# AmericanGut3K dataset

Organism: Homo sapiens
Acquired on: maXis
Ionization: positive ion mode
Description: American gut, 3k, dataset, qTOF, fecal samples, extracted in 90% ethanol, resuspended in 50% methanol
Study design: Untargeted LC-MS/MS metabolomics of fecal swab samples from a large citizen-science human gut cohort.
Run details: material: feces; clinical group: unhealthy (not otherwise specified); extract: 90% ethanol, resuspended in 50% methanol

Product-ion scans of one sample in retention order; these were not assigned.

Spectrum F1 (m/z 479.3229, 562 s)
(98.9829,999)
(267.1680,132)
(435.3571,111)
(436.3617,62)
(479.3237,309)

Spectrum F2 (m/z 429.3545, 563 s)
(163.1131,215)
(165.0898,999)
(166.0905,125)
(175.1146,87)
(177.0906,119)
(191.1074,182)
(205.1199,168)
(247.1700,101)
(401.3438,101)
(427.3070,141)

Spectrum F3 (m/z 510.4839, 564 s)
(98.9822,141)
(224.2418,93)
(232.1389,95)
(236.2371,999)
(254.2458,165)
(264.2708,361)
(462.4532,101)
(492.4776,999)
(493.4839,413)
(508.5653,95)

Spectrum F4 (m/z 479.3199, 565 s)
(98.9838,999)
(116.9920,70)
(267.1737,179)
(268.1775,40)
(431.3553,53)
(432.3571,47)
(435.3575,175)
(436.3615,61)
(479.3242,332)

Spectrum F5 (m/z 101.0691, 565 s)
(100.0750,342)
(100.9863,50)
(101.0694,999)

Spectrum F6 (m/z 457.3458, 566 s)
(165.0935,26)
(335.3417,79)
(344.0246,25)
(393.1081,30)
(432.6962,22)
(454.3461,27)
(455.3405,56)
(455.3932,125)
(455.4301,34)
(457.3435,999)

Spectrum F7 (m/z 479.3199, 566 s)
(98.9838,999)
(116.9929,43)
(267.1723,91)
(311.1466,48)
(431.3459,44)
(432.3561,54)
(435.3617,191)
(436.3637,82)
(479.3218,346)

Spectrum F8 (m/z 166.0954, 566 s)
(83.0580,93)
(107.0612,56)
(123.0785,41)
(124.0863,980)
(125.0531,46)
(125.0723,310)
(148.0820,65)
(149.0516,74)
(150.0551,63)
(166.0965,999)

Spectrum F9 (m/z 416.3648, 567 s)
(119.0837,180)
(150.0659,118)
(151.0282,115)
(151.0741,869)
(163.0714,168)
(177.0891,136)
(191.1070,121)
(192.1230,133)
(265.2281,112)
(416.3617,999)

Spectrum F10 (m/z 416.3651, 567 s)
(97.1021,80)
(150.0654,137)
(151.0752,855)
(152.0790,169)
(177.0871,159)
(178.1008,54)
(191.1086,185)
(205.1216,71)
(413.3788,54)
(416.3656,999)

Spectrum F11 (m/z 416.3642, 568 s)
(123.0814,74)
(150.0674,194)
(151.0743,709)
(152.0763,157)
(164.0823,58)
(177.0863,70)
(191.1067,121)
(192.1092,55)
(205.1267,48)
(416.3647,999)

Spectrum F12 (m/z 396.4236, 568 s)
(165.0802,49)
(199.1169,55)
(212.1501,66)
(212.2288,57)
(242.2854,55)
(254.0569,74)
(284.2954,93)
(342.3394,59)
(394.2187,112)
(396.4203,999)

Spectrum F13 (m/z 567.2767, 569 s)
(281.3038,329)
(282.2753,892)
(283.2823,222)
(309.3277,190)
(310.3096,682)
(311.3087,181)
(438.3482,554)
(439.3476,323)
(565.3150,154)
(565.5640,999)

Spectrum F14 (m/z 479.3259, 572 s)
(98.9827,999)
(116.9947,104)
(267.1663,125)
(311.1357,52)
(435.3584,160)
(479.3215,761)

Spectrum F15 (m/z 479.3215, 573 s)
(80.9739,64)
(98.9832,725)
(124.9332,66)
(267.1580,68)
(280.2640,33)
(311.1344,60)
(435.3503,37)
(436.3610,39)
(477.4114,37)
(479.3231,999)

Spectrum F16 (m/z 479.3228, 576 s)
(81.0704,51)
(98.9836,938)
(185.0049,51)
(195.7847,48)
(267.1764,108)
(311.1374,117)
(312.1427,52)
(431.3548,67)
(436.3556,62)
(479.3234,999)

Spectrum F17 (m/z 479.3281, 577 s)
(98.9828,514)
(116.9953,67)
(124.9372,33)
(267.1665,84)
(311.1331,44)
(431.3489,24)
(435.3620,155)
(436.3639,33)
(459.4707,24)
(479.3234,999)

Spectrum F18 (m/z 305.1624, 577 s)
(87.0647,239)
(91.0562,253)
(181.1470,436)
(212.2356,774)
(213.2366,366)
(221.0737,422)
(238.1107,267)
(242.1513,324)
(266.9973,338)
(303.1718,999)

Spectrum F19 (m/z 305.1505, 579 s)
(81.0681,516)
(218.8696,400)
(221.0652,333)
(235.0859,333)
(263.0963,316)
(289.2129,283)
(293.0587,300)
(303.1010,533)
(303.1405,999)

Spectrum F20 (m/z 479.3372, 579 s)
(98.9836,999)
(113.1333,75)
(116.9928,71)
(124.9341,166)
(169.2023,66)
(283.1714,75)
(311.1404,285)
(313.1050,89)
(432.3500,80)
(435.3583,326)

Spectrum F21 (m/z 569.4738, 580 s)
(87.0446,59)
(133.0733,51)
(137.0834,49)
(166.1281,51)
(282.2809,62)
(310.3370,59)
(527.4789,51)
(555.4133,46)
(567.4608,66)
(569.4757,999)

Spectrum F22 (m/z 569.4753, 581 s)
(118.0836,59)
(125.1317,49)
(137.1335,49)
(138.0926,70)
(357.2056,53)
(527.3535,68)
(563.6950,60)
(567.4510,113)
(567.6567,59)
(569.4747,999)

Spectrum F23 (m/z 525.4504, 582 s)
(87.0404,82)
(113.0573,109)
(155.0824,92)
(250.2565,122)
(264.2681,99)
(268.2608,82)
(362.2651,89)
(481.5230,99)
(506.5003,214)
(525.4526,999)

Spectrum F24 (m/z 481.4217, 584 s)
(98.9831,628)
(124.9373,70)
(188.1513,92)
(194.9055,84)
(268.1772,106)
(361.3397,73)
(423.3408,73)
(479.2435,89)
(479.3270,999)
(481.4208,450)

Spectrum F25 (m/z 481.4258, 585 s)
(85.0268,95)
(98.9822,253)
(124.9380,132)
(167.0833,75)
(311.1405,333)
(312.1365,132)
(359.2139,77)
(478.9875,109)
(479.3264,999)
(481.4244,324)

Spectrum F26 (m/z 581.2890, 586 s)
(155.1128,69)
(226.8291,71)
(282.2722,73)
(452.3608,999)
(453.3655,298)
(454.3632,99)
(537.2962,86)
(540.4797,82)
(579.2482,93)
(581.2916,183)

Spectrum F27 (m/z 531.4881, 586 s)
(101.0677,82)
(165.0972,85)
(185.2193,146)
(261.1438,136)
(415.4009,88)
(430.3799,112)
(434.4150,85)
(488.8875,126)
(529.3788,184)
(531.4897,999)

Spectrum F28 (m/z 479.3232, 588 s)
(98.9827,202)
(124.9345,50)
(268.1761,29)
(311.1266,56)
(361.1829,31)
(435.3588,85)
(476.4158,28)
(477.3179,24)
(477.4467,23)
(479.3250,999)

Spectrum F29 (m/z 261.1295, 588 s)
(90.9758,999)
(149.0047,691)
(194.0547,519)
(201.1150,384)
(240.2556,500)

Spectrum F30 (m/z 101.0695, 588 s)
(100.0733,179)
(101.0716,999)
(101.1038,41)

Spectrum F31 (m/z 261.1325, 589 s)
(116.0696,697)
(161.0983,757)
(177.1065,636)
(189.0950,999)
(209.0933,485)
(243.8784,606)

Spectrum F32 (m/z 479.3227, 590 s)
(98.9827,145)
(124.9358,40)
(161.0646,26)
(206.1167,22)
(311.1408,81)
(435.3720,40)
(435.4274,17)
(463.1659,23)
(477.4231,18)
(479.3226,999)

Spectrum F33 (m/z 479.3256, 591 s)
(98.9832,168)
(116.9936,39)
(124.9355,46)
(194.0766,29)
(257.1561,34)
(267.1819,42)
(267.2756,38)
(311.1352,137)
(435.3691,116)
(479.3234,999)

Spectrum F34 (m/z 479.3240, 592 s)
(98.9830,86)
(124.9373,48)
(214.2455,34)
(243.1002,26)
(288.1507,25)
(311.1348,122)
(312.1367,55)
(407.3607,29)
(431.8479,29)
(479.3237,999)

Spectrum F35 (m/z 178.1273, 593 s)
(96.0801,289)
(119.0477,999)

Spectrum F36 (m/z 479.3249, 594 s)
(98.9837,137)
(116.9977,25)
(124.9356,43)
(254.0414,24)
(311.1337,45)
(436.0696,23)
(457.9623,24)
(477.2532,27)
(477.3907,27)
(479.3238,999)

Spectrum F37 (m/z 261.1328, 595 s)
(123.0463,68)
(192.8996,34)
(259.2932,36)
(261.1305,999)

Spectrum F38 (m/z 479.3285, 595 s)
(80.9728,43)
(98.9820,140)
(124.9353,103)
(228.2705,28)
(311.1389,97)
(361.3661,34)
(430.7370,33)
(435.3610,39)
(476.3477,30)
(479.3239,999)

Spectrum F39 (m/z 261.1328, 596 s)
(126.0031,65)
(126.0252,62)
(132.9872,85)
(133.0371,65)
(138.1094,96)
(229.1451,71)
(243.1208,82)
(244.1183,93)
(259.1560,65)
(261.1311,999)

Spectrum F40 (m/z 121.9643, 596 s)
(98.9475,52)
(121.9654,999)

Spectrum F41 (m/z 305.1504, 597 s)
(166.0780,369)
(212.2391,999)
(221.0692,274)
(222.0719,219)
(247.1964,397)
(258.0058,274)
(260.1349,356)
(303.1810,274)

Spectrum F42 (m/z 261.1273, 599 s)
(101.0688,52)
(111.0562,77)
(161.0963,43)
(164.0672,41)
(220.1265,43)
(259.2802,63)
(261.1299,999)

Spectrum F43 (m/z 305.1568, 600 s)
(168.0376,47)
(195.1019,69)
(208.0545,76)
(212.2227,64)
(221.0689,54)
(238.0021,76)
(247.1075,81)
(255.8508,54)
(303.1410,39)
(305.1570,999)

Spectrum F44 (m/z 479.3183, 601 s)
(98.9845,999)
(124.9371,790)
(165.0929,370)
(217.1200,300)
(261.2581,340)
(311.1385,979)
(337.1503,350)
(418.4333,340)
(422.3876,290)
(431.3630,380)

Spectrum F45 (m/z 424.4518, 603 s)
(81.0320,46)
(90.9742,84)
(152.9540,59)
(165.0856,52)
(172.1748,52)
(189.1631,45)
(200.1998,80)
(383.3777,60)
(422.1982,40)
(424.4546,999)

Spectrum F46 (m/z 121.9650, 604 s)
(105.0703,57)
(121.9645,999)

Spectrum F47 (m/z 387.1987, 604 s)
(181.9645,57)
(294.3107,74)
(341.2094,123)
(342.2049,85)
(385.2187,60)
(385.2578,314)
(385.2920,90)
(385.3287,76)
(385.4271,76)
(387.1981,999)

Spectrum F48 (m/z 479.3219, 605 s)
(98.9841,117)
(124.9366,72)
(299.1978,37)
(311.1331,99)
(312.1352,41)
(419.2404,66)
(432.3589,48)
(435.3572,61)
(476.3014,47)
(479.3214,999)

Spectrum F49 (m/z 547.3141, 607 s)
(80.9509,84)
(379.1745,62)
(479.3260,999)
(480.3293,186)
(480.3631,148)
(502.4680,71)
(506.2666,71)
(545.3856,234)
(545.4930,86)
(547.3116,104)

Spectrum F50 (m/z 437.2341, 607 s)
(98.9828,999)
(116.9918,48)

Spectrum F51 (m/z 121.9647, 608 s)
(107.0605,46)
(121.9655,999)

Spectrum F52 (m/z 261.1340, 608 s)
(159.0969,410)
(199.1491,392)
(204.0717,339)
(226.1199,535)
(226.2313,999)
(258.9232,357)
(259.2790,339)

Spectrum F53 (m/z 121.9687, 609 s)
(93.0679,43)
(105.0687,67)
(121.9647,999)

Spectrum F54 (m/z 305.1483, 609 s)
(91.0522,772)
(121.0234,424)
(176.0755,242)
(190.0161,288)
(212.2379,484)
(245.0432,303)
(246.1227,333)
(273.1654,424)
(303.1432,999)

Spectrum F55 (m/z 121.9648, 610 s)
(121.6480,55)
(121.9651,999)
(122.0713,80)
(122.0978,206)

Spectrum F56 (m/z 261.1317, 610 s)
(90.9742,69)
(158.9695,42)
(164.0840,99)
(166.1384,89)
(218.1742,59)
(219.1174,74)
(261.1320,999)

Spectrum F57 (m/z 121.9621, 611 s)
(95.0574,785)
(103.0421,999)
(105.0692,738)

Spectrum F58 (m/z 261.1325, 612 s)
(84.0511,46)
(125.0290,61)
(215.8961,42)
(259.2809,66)
(261.1298,999)

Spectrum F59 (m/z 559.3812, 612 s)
(124.0866,70)
(284.9060,73)
(503.2341,89)
(541.4189,70)
(544.8197,115)
(556.3883,80)
(556.4550,73)
(557.4449,179)
(557.5099,434)
(559.3831,999)

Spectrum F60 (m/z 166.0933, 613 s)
(82.0244,41)
(107.0519,53)
(110.0684,70)
(124.0854,999)
(125.0721,252)
(125.1043,66)
(138.1009,68)
(148.0872,92)

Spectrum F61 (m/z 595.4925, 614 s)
(80.9482,82)
(125.0791,116)
(175.1430,104)
(221.1361,82)
(247.1775,89)
(310.3075,119)
(413.2708,95)
(593.3999,95)
(593.4743,140)
(595.4893,999)

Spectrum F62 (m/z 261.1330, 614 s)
(89.9822,62)
(149.1131,66)
(219.0949,42)
(261.1311,999)

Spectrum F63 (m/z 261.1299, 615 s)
(90.9751,226)
(150.0683,49)
(178.1336,74)
(192.0179,71)
(201.0314,66)
(206.1207,130)
(220.1679,64)
(261.1327,999)

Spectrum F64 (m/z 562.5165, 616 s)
(184.0705,149)
(301.0049,134)
(558.8582,145)
(559.3313,138)
(559.3794,816)
(559.5306,613)
(560.2953,191)
(560.3812,731)
(560.5220,547)
(562.5226,999)

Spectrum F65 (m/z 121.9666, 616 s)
(121.0617,69)
(121.9646,999)
(122.0980,124)

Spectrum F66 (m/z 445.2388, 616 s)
(185.1067,66)
(279.0490,78)
(341.1835,75)
(371.2235,51)
(399.2401,157)
(400.2491,106)
(402.3658,66)
(443.3008,510)
(443.3319,417)
(445.2437,999)

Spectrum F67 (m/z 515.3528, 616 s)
(122.9360,64)
(260.8775,83)
(307.2563,80)
(383.2853,80)
(398.3814,116)
(452.1095,70)
(477.8228,70)
(512.4404,77)
(513.4083,64)
(515.3564,999)

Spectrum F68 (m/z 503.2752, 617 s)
(157.0839,642)
(168.0345,737)
(206.0081,833)
(311.0138,833)
(432.1105,737)
(438.2140,999)
(458.2693,666)
(501.3188,833)
(501.3530,904)
(501.3925,809)

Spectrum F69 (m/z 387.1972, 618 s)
(80.9464,91)
(254.0910,94)
(318.9956,88)
(332.1020,68)
(341.2006,132)
(369.9659,91)
(385.2525,147)
(385.2844,232)
(385.3684,132)
(387.1996,999)

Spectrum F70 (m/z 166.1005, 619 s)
(83.0595,92)
(124.0854,999)
(125.0834,274)
(126.0966,72)
(138.0932,60)
(148.0942,121)

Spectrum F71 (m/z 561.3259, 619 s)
(90.9668,76)
(101.1034,80)
(186.1226,100)
(277.0916,73)
(437.1815,110)
(556.3326,76)
(559.2906,63)
(559.3757,999)
(559.5180,163)
(561.3243,541)

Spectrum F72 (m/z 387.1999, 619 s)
(133.0853,45)
(145.9950,67)
(255.0482,45)
(255.1191,59)
(279.2079,50)
(307.1678,48)
(341.2031,84)
(385.2009,56)
(385.2553,392)
(387.1983,999)

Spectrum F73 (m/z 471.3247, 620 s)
(81.0682,83)
(233.0211,68)
(271.1525,80)
(301.2177,98)
(350.1997,95)
(467.5265,68)
(468.4188,83)
(468.5482,74)
(469.3129,77)
(471.3265,999)

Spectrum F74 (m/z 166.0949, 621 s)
(84.0411,56)
(124.0882,973)
(125.0749,66)
(138.0953,43)
(149.0783,51)
(166.0976,999)

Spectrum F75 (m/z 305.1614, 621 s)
(91.0534,426)
(103.9933,485)
(155.9647,397)
(190.0186,353)
(206.1129,338)
(212.2435,999)
(250.1529,617)
(267.1930,412)
(303.2347,367)
(303.3174,367)

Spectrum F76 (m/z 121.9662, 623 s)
(84.0554,42)
(86.9028,36)
(121.9642,999)

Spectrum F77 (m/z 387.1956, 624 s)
(165.0941,136)
(203.0429,87)
(216.0988,96)
(262.0599,84)
(341.1992,189)
(371.2423,115)
(385.1425,68)
(385.2567,133)
(385.2904,223)
(387.1999,999)

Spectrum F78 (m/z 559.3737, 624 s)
(87.0411,599)
(203.1281,777)
(290.1599,511)
(455.5424,866)
(467.4272,710)
(498.1681,577)
(515.3093,533)
(540.2321,577)
(557.3730,999)
(557.4554,577)

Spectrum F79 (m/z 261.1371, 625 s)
(90.9727,999)
(124.0842,639)
(134.0140,420)
(201.1070,400)
(215.1341,420)
(259.2744,500)

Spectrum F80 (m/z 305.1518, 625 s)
(91.0542,833)
(151.0092,999)
(166.0535,708)
(168.0325,666)
(212.2019,791)
(212.2385,791)
(258.1312,874)
(303.1387,833)

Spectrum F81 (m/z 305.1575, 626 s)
(124.0868,57)
(163.0997,57)
(168.0377,36)
(212.2402,52)
(232.9549,48)
(258.0096,43)
(303.1190,96)
(303.3107,146)
(305.1598,999)

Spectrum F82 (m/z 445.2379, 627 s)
(84.0497,106)
(165.0906,74)
(172.9761,77)
(222.0254,74)
(276.9500,106)
(399.2254,96)
(429.0861,90)
(443.2916,355)
(443.3274,352)
(445.2415,999)

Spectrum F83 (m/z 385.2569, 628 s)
(223.0968,152)
(283.1528,165)
(283.1773,132)
(324.3256,152)
(342.1996,119)
(343.2005,119)
(345.0118,126)
(383.1957,205)
(383.2822,648)
(385.2521,999)

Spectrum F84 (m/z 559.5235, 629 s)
(87.0442,71)
(126.0629,67)
(172.1100,62)
(203.1400,58)
(220.9521,62)
(227.1191,69)
(255.2329,58)
(515.3241,93)
(557.4129,113)
(559.5168,999)

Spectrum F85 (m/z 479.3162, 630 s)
(83.0863,44)
(90.9785,55)
(149.0754,38)
(206.2020,38)
(217.1260,56)
(311.1239,50)
(343.2238,55)
(415.0380,51)
(441.3307,38)
(479.3228,999)

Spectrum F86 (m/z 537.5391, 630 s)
(121.0983,68)
(229.1109,76)
(281.2931,168)
(282.2791,999)
(283.2857,138)
(284.2834,214)
(299.3069,198)
(369.1308,122)
(535.3425,111)
(537.5396,233)

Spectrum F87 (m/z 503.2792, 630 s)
(162.0495,56)
(298.9765,51)
(324.3162,56)
(378.6503,71)
(399.2296,110)
(457.2676,218)
(458.2570,64)
(501.3329,98)
(501.3792,137)
(503.2867,999)

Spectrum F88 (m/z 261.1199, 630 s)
(90.9785,999)
(148.0063,596)
(162.1031,322)
(243.8929,467)
(244.1805,532)
